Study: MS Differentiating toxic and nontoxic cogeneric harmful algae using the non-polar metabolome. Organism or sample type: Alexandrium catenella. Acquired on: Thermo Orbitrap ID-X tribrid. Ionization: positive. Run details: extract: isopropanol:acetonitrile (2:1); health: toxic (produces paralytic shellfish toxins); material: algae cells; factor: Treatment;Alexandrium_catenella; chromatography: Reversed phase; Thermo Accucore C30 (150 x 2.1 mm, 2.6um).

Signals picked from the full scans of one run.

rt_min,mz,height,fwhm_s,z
6.75,962.802,1.1e7,4,1
6.75,936.786,7.6e6,3,1
6.75,976.817,7.4e6,4,1
6.77,882.661,1.1e8,3,1
6.78,952.739,9.2e6,3,1
6.80,932.677,8.8e8,3,1
6.80,1002.754,6.4e7,3,1
6.80,1016.770,3.4e7,3,1
6.80,908.677,2.0e7,3,1
6.80,960.707,1.7e7,4,1
6.80,1847.319,9.4e6,3,1
6.80,974.744,6.5e6,7,1
6.80,959.687,5.6e6,3,1
6.81,926.745,1.5e7,4,1
6.81,937.631,1.1e7,4,1
6.82,950.744,6.0e6,6,1
6.82,1232.964,5.8e6,3,1
6.82,1144.802,2.0e7,3,1
6.85,980.278,9.3e6,4,1
6.86,884.676,3.0e7,3,1
6.86,1000.760,2.3e7,6,1
6.86,1026.776,1.0e7,6,1
6.88,934.692,2.5e8,4,1
6.88,1004.770,1.5e7,4,1
6.88,1018.786,8.1e6,4,1
6.89,860.675,1.2e7,3,1
6.90,832.645,6.1e8,4,1
6.90,902.723,5.5e7,3,1
6.90,916.739,3.1e7,4,1
6.90,1647.256,9.5e6,3,1
6.91,837.600,1.1e7,4,1
6.91,826.714,8.5e6,3,1
6.92,858.661,3.1e7,3,1
6.92,908.734,1.6e7,4,1
6.92,984.765,1.0e7,6,1
6.93,900.729,1.4e7,7,1
6.95,910.692,1.3e7,4,1
6.96,960.708,1.5e8,3,1
6.96,884.676,7.0e7,4,1
6.96,926.745,2.6e7,7,1
6.96,982.749,7.2e6,6,1
6.96,1030.786,6.9e6,3,1
6.97,1054.297,1.1e7,3,1
6.98,920.755,3.1e7,3,1
6.98,990.833,1.6e7,4,1
6.98,894.740,1.3e7,4,1
6.98,1004.849,1.0e7,4,1
6.98,964.817,8.1e6,4,1
6.99,834.661,1.3e8,3,1
6.99,904.739,1.2e7,3,1
6.99,918.755,7.2e6,3,1
7.00,884.734,6.6e6,9,1
7.03,858.661,1.3e7,3,1
7.04,936.708,4.6e7,4,1
7.04,912.708,1.3e7,4,1
7.04,954.776,1.9e7,4,1
7.04,910.750,1.3e7,8,1
7.04,980.792,9.3e6,3,1
7.05,986.723,2.7e8,4,1
7.05,962.723,9.9e7,4,1
7.05,1056.801,1.6e7,3,1
7.05,1070.817,9.2e6,4,1
7.05,882.718,8.2e6,6,1
7.05,1032.801,7.7e6,3,1
7.05,1014.754,6.0e6,4,1
7.06,1098.818,1.7e7,4,1
7.06,908.734,1.2e7,4,1
7.08,862.683,1.9e7,3,-
7.08,944.770,5.7e6,3,-
7.10,1128.316,1.3e7,3,1
7.10,1506.122,6.5e6,3,1
7.10,1200.938,5.6e6,4,1
7.12,1012.739,5.2e7,3,1
7.12,938.723,5.1e7,3,1
7.13,880.761,2.4e7,3,1
7.13,854.745,1.4e7,3,1
7.13,912.708,1.2e7,7,1
7.14,988.739,5.4e7,3,1
7.14,836.677,1.8e7,7,1
7.16,944.770,1.7e7,4,1
7.16,886.692,1.0e9,4,1
7.16,860.677,4.9e8,4,1
7.16,1729.334,3.9e7,3,1
7.16,1755.350,3.5e7,3,1
7.16,1703.319,1.0e7,3,1
7.16,865.632,6.1e6,6,1
7.17,936.765,1.8e7,4,1
7.17,962.781,9.5e6,3,1
7.18,956.770,6.3e7,4,1
7.18,970.786,3.9e7,5,1
7.18,930.755,3.3e7,4,1
7.18,891.647,1.1e7,6,1
7.18,928.760,1.1e7,7,1
7.19,954.776,2.9e7,7,1
7.20,864.765,8.3e6,4,1
7.20,980.791,6.7e6,7,1
7.22,964.739,3.3e7,3,1
7.22,938.723,2.6e7,4,1
7.22,1202.334,2.1e7,3,1
7.22,1084.833,9.0e6,3,1
7.23,1014.754,2.0e8,3,1
7.23,1098.848,6.2e6,3,1
7.25,838.692,3.7e7,3,1
7.25,938.781,1.6e7,8,1
7.25,699.596,1.3e7,3,1
7.25,912.765,6.3e6,7,1
7.25,786.701,6.1e6,4,1
7.26,888.708,4.2e8,4,1
7.26,862.692,1.8e8,4,1
7.26,932.770,1.7e7,4,1
7.26,893.663,8.5e6,4,1
7.26,916.739,7.2e6,4,-
7.27,958.786,3.2e7,4,1
7.27,972.801,1.9e7,4,1
7.27,946.786,9.6e6,4,1
7.27,1733.366,6.2e6,3,1
7.27,1759.381,5.9e6,3,1
7.27,862.749,2.7e7,4,1
7.27,836.734,1.3e7,4,1
7.27,1534.153,6.9e6,4,1
7.28,786.661,6.0e7,4,1
7.28,932.828,7.7e6,4,1
7.28,856.739,7.7e6,4,1
7.30,990.754,1.0e8,4,1
7.30,812.677,1.6e7,4,1
7.31,1040.770,1.3e8,3,1
7.31,1060.833,6.1e6,4,1
7.32,1110.848,6.1e6,3,1
7.33,1276.353,2.0e7,4,1
7.33,1016.770,1.3e7,3,1
7.33,936.765,1.2e7,6,1
7.35,914.724,5.0e8,4,1
7.35,864.708,4.4e7,7,1
7.35,984.802,3.8e7,4,1
7.35,998.817,2.2e7,4,1
7.35,919.678,1.0e7,5,1
7.35,942.755,9.0e6,4,-
7.36,838.692,3.1e7,4,1
7.36,1811.413,5.8e6,3,1
7.38,908.792,3.0e7,3,1
7.38,1066.786,1.9e7,3,1
7.38,882.776,1.2e7,4,1
7.39,788.677,5.0e7,3,1
7.39,858.755,7.3e6,4,1
7.40,967.758,1.3e7,3,1
7.41,841.711,1.8e7,4,1
7.41,1042.786,9.4e6,4,1
7.41,895.679,7.0e6,3,1
7.42,890.723,2.7e8,5,1
7.42,960.801,2.6e7,5,1
7.42,974.817,1.5e7,5,1
7.44,1837.428,6.9e6,4,1
7.44,968.769,6.7e6,3,1
7.45,940.739,7.5e8,5,1
7.45,1350.372,1.7e7,3,1
7.45,1863.444,1.1e7,3,1
7.46,1010.817,4.8e7,5,1
7.46,1024.833,2.7e7,5,1
7.46,987.820,5.7e6,5,-
7.47,888.708,1.2e8,4,1
7.47,966.754,2.0e7,10,1
7.47,958.786,9.9e6,4,1
7.47,945.694,8.3e6,7,-
7.47,972.801,6.4e6,4,1
7.48,892.796,7.5e6,4,1
7.49,1567.038,8.6e6,6,1
7.49,814.692,7.6e7,3,1
7.49,1404.984,1.2e7,3,1
7.49,884.771,1.1e7,3,1
7.50,992.770,3.8e7,3,1
7.53,892.739,8.3e7,4,1
7.53,868.730,1.2e7,11,-
7.53,962.817,8.9e6,3,1
7.54,936.802,7.1e6,12,-
7.55,942.754,1.6e8,4,1
7.55,916.739,1.3e8,4,1
7.55,890.781,1.7e7,5,1
7.55,1012.833,9.1e6,4,1
7.55,986.817,7.3e6,4,-
7.56,864.765,9.4e6,4,1
7.57,1424.391,1.2e7,3,1
7.58,790.692,1.3e8,4,1
7.58,860.770,1.6e7,4,1
7.58,1094.817,8.8e6,4,1
7.58,874.786,7.6e6,4,1
7.59,814.692,1.1e8,4,1
7.59,884.770,1.2e7,4,1
7.59,1613.366,7.3e6,3,1
7.60,840.708,6.2e8,4,1
7.60,866.723,6.9e7,11,1
7.60,910.786,5.8e7,4,1
7.60,924.802,3.0e7,4,1
7.60,1663.382,1.9e7,3,1
7.60,1637.366,7.1e6,3,1
7.60,845.663,1.3e7,4,1
7.64,892.739,1.8e8,5,1
7.64,996.801,5.8e6,4,1
7.65,942.755,3.2e8,4,1
7.65,968.770,3.2e8,4,1
7.65,1012.833,2.6e7,4,1
7.65,1038.848,2.2e7,3,1
7.65,962.817,1.9e7,4,1
7.65,1026.848,1.5e7,4,1
7.65,1052.864,1.3e7,4,1
7.65,976.832,9.8e6,4,1
7.66,947.710,6.7e6,4,1
7.68,1120.833,7.1e6,3,1
7.69,1498.410,1.1e7,4,1
7.70,842.723,1.8e8,3,1
7.70,912.802,2.2e7,4,1
7.70,926.817,1.3e7,4,1
7.71,816.708,9.6e7,3,1
7.71,886.786,1.3e7,3,1
7.71,900.802,7.0e6,3,1
7.72,988.833,2.1e7,5,1
7.72,1002.848,1.1e7,4,1
7.74,918.755,2.5e8,4,1
7.74,944.770,1.2e8,4,1
7.74,1869.491,1.0e7,3,1
7.74,1895.506,9.4e6,3,1
7.75,994.785,4.1e8,4,1
7.75,1038.848,5.0e7,4,1
7.75,740.677,4.2e7,4,1
7.75,1052.864,2.6e7,4,1
7.75,1919.506,1.2e7,4,1
7.75,1945.522,1.1e7,3,1
7.75,1014.848,1.0e7,4,1
7.75,1028.864,5.8e6,4,-
7.76,968.770,8.9e8,4,1
7.76,766.692,3.3e7,3,1
7.76,1064.864,2.1e7,4,1
7.76,895.758,7.0e6,4,-
7.77,1078.880,1.2e7,5,1
7.77,973.725,1.0e7,6,1
7.79,916.739,2.1e7,4,1
7.79,1819.475,5.6e6,6,1
7.81,868.739,3.1e8,4,1
7.81,938.817,2.8e7,4,1
7.81,952.833,1.5e7,4,1
7.81,896.770,5.8e6,4,1
7.82,842.723,1.5e8,4,1
7.82,862.786,1.7e7,4,1
7.82,1573.429,1.6e7,3,1
7.82,912.802,1.5e7,4,1
7.82,876.801,9.6e6,4,1
7.82,1572.429,8.8e6,3,-
7.82,926.817,7.4e6,4,1
7.83,792.708,1.0e8,4,1
7.83,1020.801,6.2e7,3,1
7.85,921.773,9.8e6,2,-
7.86,996.801,2.9e7,3,1
7.87,970.786,5.4e7,3,1
7.88,914.817,2.2e7,3,1
7.88,928.833,1.1e7,3,1
7.88,888.802,9.0e6,7,1
7.89,844.739,2.5e8,4,1
7.89,978.848,2.4e7,8,1
7.89,922.786,9.5e6,6,1
7.89,900.713,7.0e6,8,1
7.89,1645.427,6.1e6,3,-
7.90,818.723,1.3e8,5,1
7.90,964.833,4.4e7,8,1
7.91,894.755,1.2e9,6,1
7.92,1771.475,4.9e7,4,1
7.92,1695.444,2.4e7,4,1
7.92,1669.429,1.2e7,4,1
7.93,868.739,6.5e8,6,1
7.93,1745.460,6.4e7,4,1
7.93,1719.444,2.7e7,4,1
7.94,899.710,9.6e6,8,-
7.94,980.855,6.5e6,7,-
7.95,938.817,3.4e7,6,1
7.95,952.833,1.8e7,6,1
7.95,1646.447,8.1e6,3,1
7.96,873.694,7.6e6,6,1
7.98,946.786,7.0e7,4,1
7.99,920.770,1.9e8,4,1
7.99,970.786,4.6e7,4,1
7.99,990.848,1.6e7,4,1
7.99,1004.864,9.7e6,4,1
8.00,925.726,6.4e6,4,1
8.04,870.755,2.3e8,4,1
8.04,896.770,2.1e8,4,1
8.04,940.833,2.8e7,3,1
8.04,966.848,2.4e7,3,1
8.04,954.848,1.6e7,3,1
8.04,980.864,1.4e7,3,1
8.04,914.817,8.9e6,3,1
8.04,875.710,5.8e6,4,1
8.04,901.725,5.7e6,3,1
8.05,844.739,6.9e7,4,1
8.05,1048.833,6.1e6,4,1
8.05,1022.817,9.2e6,4,1
8.06,1200.895,4.2e7,4,1
8.07,1721.467,1.0e7,4,1
8.07,1647.444,7.8e6,3,1
8.08,864.802,7.5e7,5,1
8.08,850.786,5.6e6,4,-
8.09,799.678,1.4e7,5,1
8.09,822.755,1.3e7,4,1
8.09,1576.369,9.7e6,4,1
8.10,794.723,9.4e8,4,1
8.10,1571.413,1.0e8,4,1
8.10,1545.398,3.0e7,3,1
8.10,996.802,2.3e7,4,1
8.10,1597.429,1.0e7,4,1
8.10,549.488,8.2e6,4,1
8.11,768.708,1.1e8,4,1
8.11,878.817,3.9e7,5,1
8.11,838.786,1.2e7,4,1
8.12,852.802,6.3e6,4,1
8.12,971.789,5.6e6,4,-
8.14,1477.317,2.2e7,3,1
8.14,1623.444,9.3e6,3,1
8.14,1673.459,7.0e6,7,1
8.14,1451.301,5.8e6,3,1
8.15,980.864,6.2e6,5,-
8.16,896.770,2.3e8,4,1
8.16,846.754,2.3e8,6,1
8.16,770.706,5.5e7,6,1
8.16,683.601,2.8e7,4,1
8.16,916.833,1.5e7,7,1
8.16,728.659,1.1e7,4,1
8.16,930.848,8.8e6,6,1
8.16,967.852,7.4e6,5,-
8.16,1579.364,6.9e6,4,1
8.16,700.627,3.1e8,4,1
8.16,820.739,1.5e8,6,1
8.16,870.755,6.6e7,5,1
8.16,1383.220,2.7e7,3,1
8.16,1074.848,2.6e7,4,1
8.16,1529.348,1.4e7,4,1
8.16,998.817,1.1e7,5,1
8.16,1503.333,1.0e7,4,1
8.17,1048.833,7.6e7,5,1
8.17,890.817,1.2e7,6,1
8.17,705.583,1.0e7,6,1
8.18,784.721,2.2e7,6,1
8.19,904.833,6.7e6,6,1
8.21,1795.486,7.2e6,4,1
8.23,898.786,2.4e7,3,1
8.23,1100.864,1.4e7,4,1
8.24,942.848,1.4e7,4,1
8.24,1018.880,1.2e7,10,1
8.24,956.864,7.2e6,5,1
8.25,872.770,1.7e8,6,1
8.25,1032.896,5.9e6,11,1
8.26,1777.520,2.7e7,5,1
8.27,948.801,2.7e8,6,1
8.27,1853.553,2.8e7,4,1
8.27,1751.507,1.7e7,4,1
8.27,1725.491,7.8e6,6,1
8.28,922.786,1.3e9,6,1
8.28,1827.538,7.0e7,5,1
8.28,1801.522,5.1e7,4,1
8.30,896.770,4.7e8,6,1
8.30,992.864,4.8e7,8,1
8.30,1775.507,1.5e7,4,1
8.30,870.755,8.0e6,6,1
8.31,1006.880,2.6e7,8,1
8.32,980.864,1.6e7,5,1
8.33,966.848,3.0e7,5,1
8.33,927.741,1.0e7,9,1
8.33,901.726,7.4e6,6,1
8.36,974.817,1.6e8,4,1
8.36,1044.895,1.2e7,4,1
8.36,1058.911,7.0e6,4,1
8.38,998.817,1.0e7,4,1
8.38,979.772,6.1e6,4,1
8.40,924.801,1.2e8,4,1
8.40,950.817,2.0e7,3,1
8.40,994.880,8.4e6,3,1
8.40,1008.895,5.9e6,3,1
8.40,929.757,5.8e6,3,1
8.41,898.786,3.2e7,3,1
8.41,1000.833,7.3e6,3,1
8.43,918.849,6.2e7,7,1
8.43,932.864,3.5e7,4,1
8.43,853.725,1.1e7,10,1
8.43,876.802,1.0e7,4,1
8.46,848.770,9.0e8,6,1
8.46,1679.507,9.8e7,4,1
8.46,1657.505,1.6e7,4,-
8.47,549.488,1.2e7,6,1
8.49,1653.491,1.6e8,4,1
8.50,822.755,8.5e8,6,1
8.50,1627.476,1.2e8,4,1
8.50,1601.460,2.0e7,4,1
8.50,796.739,6.0e7,5,1
8.51,906.849,2.6e7,8,1
8.51,827.710,8.9e6,8,1
8.52,892.833,4.9e7,7,1
8.53,900.801,1.5e7,4,1
8.53,1705.522,8.9e6,4,1
8.54,922.786,7.3e6,2,1
8.55,874.786,2.2e8,4,1
8.55,944.864,2.2e7,5,1
8.55,958.880,1.2e7,10,1
8.57,898.786,2.3e7,4,1
8.57,879.741,6.6e6,9,1
